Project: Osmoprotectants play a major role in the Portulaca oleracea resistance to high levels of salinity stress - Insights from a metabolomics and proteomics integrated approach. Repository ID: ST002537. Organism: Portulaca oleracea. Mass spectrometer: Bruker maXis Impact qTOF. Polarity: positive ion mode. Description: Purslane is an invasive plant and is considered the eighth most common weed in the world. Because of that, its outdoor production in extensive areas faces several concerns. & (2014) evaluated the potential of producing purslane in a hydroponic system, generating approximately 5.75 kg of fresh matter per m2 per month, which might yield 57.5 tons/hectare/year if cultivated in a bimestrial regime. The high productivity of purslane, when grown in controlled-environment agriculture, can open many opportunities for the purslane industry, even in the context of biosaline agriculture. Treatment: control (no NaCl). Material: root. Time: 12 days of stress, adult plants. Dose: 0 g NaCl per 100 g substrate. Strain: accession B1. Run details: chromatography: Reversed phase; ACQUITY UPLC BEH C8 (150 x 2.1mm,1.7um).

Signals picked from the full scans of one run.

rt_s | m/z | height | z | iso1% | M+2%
5 | 337.2 | 2.5e3 | - | - | -
5 | 390.4 | 2.5e3 | - | - | -
5 | 360.3 | 2.4e3 | - | - | -
5 | 1311.0 | 2.3e3 | 1 | 31 | -
5 | 501.5 | 2.2e3 | - | - | -
5 | 476.4 | 2.1e3 | - | - | -
5 | 369.3 | 2.1e3 | - | - | -
5 | 391.4 | 2.1e3 | - | - | -
5 | 433.3 | 2.0e3 | - | - | -
5 | 571.5 | 1.9e3 | - | - | -
5 | 411.4 | 1.7e3 | - | - | -
5 | 420.3 | 1.7e3 | - | - | -
5 | 358.3 | 1.7e3 | - | - | -
5 | 796.7 | 1.6e3 | - | - | -
5 | 748.0 | 1.5e3 | - | - | -
5 | 1575.0 | 1.4e3 | - | - | -
5 | 487.4 | 1.4e3 | - | - | -
5 | 290.2 | 1.4e3 | - | - | -
5 | 543.4 | 1.3e3 | - | - | -
5 | 644.0 | 1.3e3 | - | - | -
5 | 367.3 | 1.2e3 | - | - | -
5 | 328.2 | 1.2e3 | - | - | -
5 | 824.8 | 1.2e3 | - | - | -
5 | 445.4 | 1.2e3 | - | - | -
5 | 599.6 | 1.2e3 | - | - | -
5 | 700.6 | 1.0e3 | - | - | -
5 | 558.5 | 1.0e3 | - | - | -
5 | 532.5 | 1.0e3 | - | - | -
5 | 335.2 | 9.9e2 | - | - | -
5 | 498.3 | 2.5e3 | - | - | -
5 | 435.4 | 2.4e3 | - | - | -
5 | 546.4 | 2.3e3 | - | - | -
5 | 960.8 | 2.3e3 | 1 | 59 | -
5 | 341.3 | 2.2e3 | - | - | -
5 | 958.8 | 2.1e3 | - | - | -
5 | 339.3 | 2.1e3 | - | - | -
5 | 432.3 | 1.8e3 | - | - | -
5 | 313.2 | 1.8e3 | - | - | -
5 | 314.3 | 1.7e3 | - | - | -
5 | 458.3 | 1.7e3 | - | - | -
5 | 828.6 | 1.7e3 | - | - | -
5 | 311.2 | 1.7e3 | - | - | -
5 | 340.3 | 1.6e3 | - | - | -
5 | 367.3 | 1.5e3 | - | - | -
5 | 521.4 | 1.5e3 | - | - | -
5 | 407.3 | 1.5e3 | - | - | -
5 | 314.3 | 1.5e3 | - | - | -
5 | 630.4 | 1.4e3 | - | - | -
5 | 536.6 | 1.4e3 | - | - | -
5 | 352.3 | 1.4e3 | - | - | -
5 | 397.3 | 1.4e3 | - | - | -
5 | 514.4 | 1.2e3 | - | - | -
5 | 380.4 | 1.1e3 | - | - | -
5 | 290.0 | 1.1e3 | - | - | -
5 | 850.7 | 1.1e3 | - | - | -
5 | 412.4 | 1.0e3 | - | - | -
5 | 722.5 | 1.0e3 | - | - | -
6 | 340.4 | 2.6e3 | - | - | -
6 | 298.3 | 2.0e3 | - | - | -
6 | 317.2 | 1.9e3 | - | - | -
6 | 384.4 | 1.9e3 | - | - | -
6 | 298.2 | 1.8e3 | - | - | -
6 | 1329.9 | 1.7e3 | - | - | -
6 | 760.8 | 1.4e3 | - | - | -
6 | 369.3 | 1.4e3 | - | - | -
6 | 398.3 | 1.4e3 | - | - | -
6 | 872.7 | 1.3e3 | - | - | -
6 | 613.6 | 1.2e3 | - | - | -
6 | 424.4 | 1.2e3 | - | - | -
6 | 635.5 | 8.2e2 | - | - | -
6 | 352.2 | 1.7e3 | - | - | -
6 | 557.5 | 1.7e3 | - | - | -
6 | 375.0 | 1.6e3 | - | - | -
6 | 1058.0 | 1.6e3 | - | - | -
6 | 1267.0 | 1.5e3 | - | - | -
6 | 628.4 | 1.4e3 | - | - | -
6 | 318.2 | 1.3e3 | - | - | -
7 | 473.4 | 2.3e3 | - | - | -
7 | 385.3 | 2.2e3 | - | - | -
7 | 399.4 | 2.0e3 | - | - | -
7 | 476.4 | 2.0e3 | - | - | -
7 | 934.6 | 2.0e3 | - | - | -
7 | 358.3 | 1.7e3 | - | - | -
7 | 415.4 | 1.6e3 | - | - | -
7 | 948.0 | 1.5e3 | - | - | -
7 | 369.4 | 1.3e3 | - | - | -
7 | 392.4 | 1.2e3 | - | - | -
7 | 409.3 | 1.0e3 | - | - | -
7 | 311.3 | 2.0e3 | - | - | -
7 | 1130.0 | 2.0e3 | - | - | -
7 | 922.3 | 1.7e3 | - | - | -
8 | 839.0 | 9.5e2 | - | - | -
9 | 362.9 | 1.5e3 | - | - | -
9 | 944.0 | 1.3e3 | - | - | -
13 | 321.3 | 1.1e3 | - | - | -
13 | 359.3 | 8.4e2 | - | - | -
14 | 362.9 | 1.9e3 | - | - | -
15 | 352.9 | 9.0e2 | - | - | -
15 | 1523.0 | 2.5e3 | - | - | -
15 | 781.1 | 8.7e2 | - | - | -
16 | 293.3 | 1.5e3 | - | - | -
16 | 291.3 | 1.4e3 | - | - | -
16 | 430.9 | 9.2e2 | - | - | -
17 | 296.3 | 1.3e3 | - | - | -
17 | 378.9 | 9.7e2 | - | - | -
17 | 492.9 | 8.8e2 | - | - | -
17 | 305.3 | 1.1e3 | - | - | -
17 | 291.3 | 1.0e3 | - | - | -
17 | 586.4 | 9.8e2 | - | - | -
18 | 362.9 | 1.7e3 | - | - | -
18 | 492.8 | 8.9e2 | - | - | -
18 | 461.4 | 8.1e2 | - | - | -
18 | 327.2 | 1.6e3 | - | - | -
18 | 321.3 | 1.0e3 | - | - | -
19 | 490.9 | 8.9e2 | - | - | -
20 | 371.3 | 2.6e3 | - | - | -
20 | 362.9 | 2.0e3 | - | - | -
21 | 339.3 | 1.0e3 | - | - | -
21 | 360.3 | 8.6e2 | - | - | -
21 | 301.1 | 2.2e3 | - | - | -
22 | 623.1 | 1.4e3 | - | - | -
22 | 327.2 | 1.3e3 | - | - | -
23 | 306.9 | 9.8e2 | - | - | -
23 | 495.8 | 9.6e2 | - | - | -
24 | 287.2 | 1.1e3 | - | - | -
24 | 896.6 | 8.5e2 | - | - | -
24 | 353.3 | 9.5e2 | - | - | -
25 | 323.1 | 1.9e3 | - | - | -
25 | 327.2 | 1.8e3 | - | - | -
26 | 471.8 | 1.5e3 | - | - | -
26 | 955.2 | 8.8e2 | - | - | -
26 | 331.9 | 8.4e2 | - | - | -
27 | 430.9 | 1.2e3 | - | - | -
27 | 301.1 | 1.8e3 | - | - | -
28 | 307.2 | 2.1e3 | - | - | -
28 | 287.2 | 9.7e2 | - | - | -
28 | 984.2 | 9.0e2 | - | - | -
28 | 359.3 | 8.5e2 | - | - | -
30 | 327.2 | 1.8e3 | - | - | -
30 | 287.2 | 1.2e3 | - | - | -
31 | 301.1 | 1.7e3 | - | - | -
31 | 438.4 | 8.9e2 | - | - | -
31 | 293.3 | 1.0e3 | - | - | -
31 | 739.5 | 9.6e2 | - | - | -
32 | 323.1 | 2.1e3 | - | - | -
32 | 310.9 | 2.3e3 | - | - | -
32 | 457.3 | 1.7e3 | - | - | -
33 | 308.2 | 9.8e2 | - | - | -
33 | 506.9 | 1.2e3 | - | - | -
33 | 431.2 | 1.0e3 | - | - | -
33 | 442.3 | 9.4e2 | - | - | -
34 | 758.9 | 9.2e2 | - | - | -
35 | 285.0 | 1.7e3 | - | - | -
35 | 287.2 | 9.9e2 | - | - | -
35 | 378.9 | 8.8e2 | - | - | -
35 | 371.3 | 2.5e3 | - | - | -
35 | 468.4 | 8.4e2 | - | - | -
36 | 356.9 | 1.7e3 | - | - | -
36 | 461.4 | 9.4e2 | - | - | -
36 | 1259.9 | 8.6e2 | - | - | -
37 | 424.9 | 1.6e3 | - | - | -
37 | 623.0 | 2.0e3 | - | - | -
37 | 781.1 | 8.3e2 | - | - | -
38 | 323.1 | 2.4e3 | - | - | -
38 | 295.3 | 2.2e3 | - | - | -
38 | 301.1 | 1.9e3 | - | - | -
39 | 327.2 | 1.7e3 | - | - | -
39 | 471.8 | 1.1e3 | - | - | -
40 | 473.8 | 1.3e3 | - | - | -
41 | 285.0 | 1.9e3 | - | - | -
41 | 371.3 | 2.5e3 | - | - | -
42 | 362.9 | 1.7e3 | - | - | -
42 | 359.3 | 1.1e3 | - | - | -
42 | 490.9 | 9.8e2 | - | - | -
42 | 295.3 | 2.4e3 | - | - | -
42 | 301.1 | 1.4e3 | - | - | -
42 | 430.9 | 1.1e3 | - | - | -
42 | 810.1 | 9.2e2 | - | - | -
43 | 308.2 | 9.1e2 | - | - | -
43 | 373.9 | 8.3e2 | - | - | -
44 | 327.2 | 1.8e3 | - | - | -
44 | 868.1 | 8.9e2 | - | - | -
44 | 323.1 | 2.6e3 | - | - | -
44 | 371.3 | 2.2e3 | - | - | -
44 | 604.8 | 9.0e2 | - | - | -
46 | 372.3 | 1.1e3 | - | - | -
47 | 310.9 | 2.2e3 | - | - | -
47 | 297.9 | 1.6e3 | - | - | -
47 | 285.0 | 1.6e3 | - | - | -
47 | 299.9 | 1.2e3 | - | - | -
47 | 471.8 | 1.1e3 | - | - | -
47 | 301.1 | 1.9e3 | - | - | -
48 | 327.2 | 1.6e3 | - | - | -
48 | 925.7 | 8.2e2 | - | - | -
49 | 371.3 | 2.4e3 | - | - | -
49 | 323.1 | 2.2e3 | - | - | -
49 | 295.3 | 1.5e3 | - | - | -
49 | 587.4 | 9.4e2 | - | - | -
49 | 295.9 | 8.4e2 | - | - | -
50 | 372.9 | 8.7e2 | - | - | -
50 | 301.1 | 2.1e3 | - | - | -
50 | 306.1 | 1.0e3 | - | - | -
51 | 586.4 | 1.8e3 | - | - | -
51 | 490.9 | 9.1e2 | - | - | -
51 | 896.6 | 8.5e2 | - | - | -
52 | 285.0 | 1.7e3 | - | - | -
52 | 720.2 | 1.1e3 | - | - | -
53 | 295.3 | 2.3e3 | - | - | -
53 | 781.1 | 8.6e2 | - | - | -
53 | 371.3 | 2.3e3 | - | - | -
53 | 523.9 | 1.2e3 | - | - | -
53 | 492.8 | 9.6e2 | - | - | -
54 | 302.1 | 1.5e3 | - | - | -
54 | 506.2 | 1.4e3 | - | - | -
54 | 480.2 | 1.1e3 | - | - | -
54 | 468.3 | 9.0e2 | - | - | -
54 | 362.9 | 1.1e3 | - | - | -
55 | 477.8 | 1.4e3 | - | - | -
55 | 420.1 | 1.3e3 | - | - | -
55 | 694.2 | 1.2e3 | - | - | -
55 | 575.2 | 1.1e3 | - | - | -
55 | 482.4 | 9.0e2 | - | - | -
55 | 337.1 | 2.3e3 | - | - | -
55 | 301.1 | 2.2e3 | - | - | -
55 | 523.1 | 1.3e3 | - | - | -
55 | 578.2 | 1.0e3 | - | - | -
55 | 430.9 | 9.9e2 | - | - | -
55 | 639.2 | 9.2e2 | - | - | -
55 | 643.2 | 9.0e2 | - | - | -
55 | 637.2 | 8.8e2 | - | - | -
55 | 641.2 | 8.3e2 | - | - | -
56 | 371.3 | 2.4e3 | - | - | -
56 | 491.8 | 2.0e3 | - | - | -
56 | 561.2 | 1.8e3 | - | - | -
56 | 360.1 | 1.4e3 | - | - | -
56 | 564.2 | 1.3e3 | - | - | -
56 | 509.8 | 1.2e3 | - | - | -
56 | 508.2 | 1.1e3 | - | - | -
56 | 681.4 | 1.1e3 | - | - | -
56 | 681.2 | 9.4e2 | - | - | -
56 | 320.1 | 8.6e2 | - | - | -
56 | 360.1 | 2.6e3 | 1 | 31 | -
56 | 479.1 | 2.4e3 | - | - | -
56 | 548.2 | 2.3e3 | 1 | 41 | -
56 | 647.2 | 1.8e3 | - | - | -
56 | 663.2 | 1.6e3 | 1 | 65 | -
56 | 545.2 | 1.6e3 | 1 | 50 | -
56 | 298.1 | 1.5e3 | - | - | -
56 | 532.2 | 1.3e3 | - | - | -
56 | 621.2 | 1.2e3 | - | - | -
56 | 376.0 | 1.0e3 | - | - | -
56 | 546.2 | 9.6e2 | - | - | -
56 | 623.2 | 8.9e2 | - | - | -
56 | 576.2 | 8.8e2 | - | - | -
56 | 493.2 | 8.7e2 | - | - | -
57 | 625.3 | 2.5e3 | - | - | -
57 | 492.2 | 2.4e3 | 1 | 30 | -
57 | 323.1 | 2.1e3 | - | - | -
57 | 530.2 | 1.8e3 | - | - | -
57 | 461.1 | 1.6e3 | 1 | 42 | -
57 | 607.2 | 1.4e3 | - | - | -
57 | 346.1 | 1.2e3 | - | - | -
57 | 477.1 | 1.2e3 | - | - | -
57 | 490.2 | 1.2e3 | - | - | -
57 | 522.2 | 1.2e3 | - | - | -
57 | 295.3 | 1.1e3 | - | - | -
57 | 445.1 | 1.0e3 | - | - | -
57 | 471.8 | 1.0e3 | - | - | -
57 | 467.9 | 8.6e2 | - | - | -
57 | 500.1 | 1.8e3 | 1 | 45 | -
57 | 363.1 | 1.6e3 | - | - | -
57 | 379.1 | 1.5e3 | - | - | -
57 | 345.1 | 1.4e3 | - | - | -
57 | 352.1 | 1.3e3 | - | - | -
57 | 385.1 | 1.3e3 | - | - | -
57 | 411.1 | 1.3e3 | - | - | -
57 | 495.8 | 1.2e3 | - | - | -
57 | 368.1 | 1.1e3 | - | - | -
57 | 351.2 | 1.1e3 | - | - | -
57 | 486.3 | 9.5e2 | - | - | -
57 | 651.2 | 9.0e2 | - | - | -
57 | 557.1 | 8.9e2 | - | - | -
57 | 926.2 | 8.6e2 | - | - | -
58 | 343.1 | 2.5e3 | - | - | -
58 | 323.1 | 2.1e3 | - | - | -
58 | 327.1 | 1.7e3 | - | - | -
58 | 289.2 | 1.3e3 | - | - | -
58 | 377.1 | 1.3e3 | - | - | -
58 | 443.2 | 1.2e3 | - | - | -
58 | 309.1 | 1.2e3 | - | - | -
58 | 486.2 | 1.2e3 | 1 | 46 | -
58 | 341.1 | 1.2e3 | - | - | -
58 | 349.1 | 1.1e3 | - | - | -
58 | 502.2 | 1.1e3 | - | - | -
58 | 314.1 | 1.1e3 | - | - | -
58 | 693.5 | 9.4e2 | - | - | -
58 | 415.2 | 9.1e2 | - | - | -
58 | 473.1 | 9.0e2 | - | - | -
58 | 357.1 | 1.8e3 | - | - | -
58 | 397.2 | 1.5e3 | - | - | -
58 | 393.3 | 1.3e3 | - | - | -
58 | 387.1 | 1.1e3 | - | - | -
58 | 409.3 | 8.8e2 | - | - | -
58 | 328.1 | 8.4e2 | - | - | -
58 | 377.3 | 8.2e2 | - | - | -
59 | 399.1 | 2.2e3 | - | - | -
59 | 361.1 | 2.0e3 | - | - | -
59 | 314.1 | 2.0e3 | - | - | -
59 | 327.2 | 1.7e3 | - | - | -
59 | 347.1 | 1.4e3 | - | - | -
59 | 336.1 | 1.1e3 | - | - | -
59 | 388.3 | 1.1e3 | - | - | -
59 | 409.2 | 1.8e3 | - | - | -
59 | 413.2 | 1.6e3 | - | - | -
59 | 401.2 | 1.3e3 | - | - | -
59 | 419.3 | 1.1e3 | - | - | -
59 | 722.5 | 8.2e2 | - | - | -
60 | 327.2 | 2.0e3 | - | - | -
60 | 321.1 | 1.6e3 | - | - | -
60 | 285.0 | 1.1e3 | - | - | -
60 | 353.1 | 2.5e3 | 1 | 36 | -
60 | 435.3 | 1.7e3 | - | - | -
60 | 393.2 | 1.5e3 | - | - | -
60 | 355.1 | 1.5e3 | - | - | -
60 | 418.2 | 1.2e3 | - | - | -
60 | 353.2 | 1.2e3 | - | - | -
61 | 838.6 | 9.7e2 | - | - | -
61 | 369.1 | 8.8e2 | - | - | -
61 | 353.2 | 1.2e3 | - | - | -
62 | 469.3 | 2.0e3 | - | - | -
62 | 294.9 | 1.7e3 | - | - | -
62 | 471.8 | 1.3e3 | - | - | -
62 | 446.0 | 1.1e3 | - | - | -
63 | 371.2 | 2.4e3 | - | - | -
63 | 295.3 | 1.6e3 | - | - | -
63 | 623.0 | 1.3e3 | - | - | -
63 | 486.3 | 8.8e2 | - | - | -
64 | 301.1 | 1.6e3 | - | - | -
64 | 293.2 | 1.6e3 | - | - | -
64 | 512.4 | 9.0e2 | - | - | -
64 | 359.3 | 8.9e2 | - | - | -
64 | 335.1 | 8.6e2 | - | - | -
65 | 323.2 | 2.2e3 | - | - | -
65 | 324.1 | 9.8e2 | - | - | -
65 | 304.3 | 8.7e2 | - | - | -
65 | 307.2 | 2.4e3 | - | - | -
65 | 371.3 | 2.2e3 | - | - | -
65 | 309.2 | 9.6e2 | - | - | -
65 | 298.1 | 9.0e2 | - | - | -
66 | 373.0 | 1.4e3 | - | - | -
66 | 495.8 | 1.1e3 | - | - | -
66 | 506.9 | 8.8e2 | - | - | -
67 | 316.3 | 1.5e3 | - | - | -
67 | 604.8 | 8.8e2 | - | - | -
67 | 353.3 | 8.7e2 | - | - | -
67 | 357.1 | 1.9e3 | - | - | -
67 | 415.2 | 1.7e3 | - | - | -
67 | 327.2 | 1.6e3 | - | - | -
67 | 758.9 | 1.2e3 | - | - | -
67 | 780.6 | 8.7e2 | - | - | -
67 | 291.2 | 8.2e2 | - | - | -
68 | 371.3 | 2.2e3 | - | - | -
68 | 301.1 | 1.9e3 | - | - | -
68 | 490.9 | 1.2e3 | - | - | -
68 | 362.9 | 1.1e3 | - | - | -
68 | 489.8 | 1.1e3 | - | - | -
68 | 523.9 | 1.0e3 | - | - | -
68 | 810.1 | 9.5e2 | - | - | -
68 | 925.7 | 8.3e2 | - | - | -
69 | 293.2 | 2.4e3 | - | - | -
69 | 338.3 | 2.2e3 | - | - | -
69 | 337.3 | 9.3e2 | - | - | -
69 | 297.2 | 8.4e2 | - | - | -
69 | 325.1 | 2.4e3 | - | - | -
70 | 393.3 | 1.4e3 | - | - | -
70 | 424.4 | 1.0e3 | - | - | -
70 | 720.2 | 9.2e2 | - | - | -
70 | 325.2 | 2.0e3 | - | - | -
70 | 468.4 | 1.0e3 | - | - | -
71 | 307.2 | 2.0e3 | - | - | -
71 | 470.3 | 1.6e3 | - | - | -
71 | 319.3 | 1.2e3 | - | - | -
71 | 512.4 | 8.9e2 | - | - | -
71 | 329.2 | 2.6e3 | - | - | -
71 | 287.1 | 2.0e3 | - | - | -
71 | 293.2 | 1.1e3 | - | - | -
71 | 353.3 | 9.7e2 | - | - | -
72 | 327.2 | 1.8e3 | - | - | -
72 | 362.9 | 1.3e3 | - | - | -
72 | 432.3 | 8.2e2 | - | - | -
72 | 301.1 | 1.8e3 | - | - | -
72 | 294.2 | 8.5e2 | - | - | -
73 | 604.8 | 1.1e3 | - | - | -
73 | 700.8 | 9.4e2 | - | - | -
73 | 471.8 | 1.2e3 | - | - | -
73 | 868.1 | 1.0e3 | - | - | -
73 | 960.0 | 1.0e3 | - | - | -
74 | 311.1 | 1.3e3 | - | - | -
74 | 436.3 | 1.0e3 | - | - | -
74 | 778.2 | 9.2e2 | - | - | -
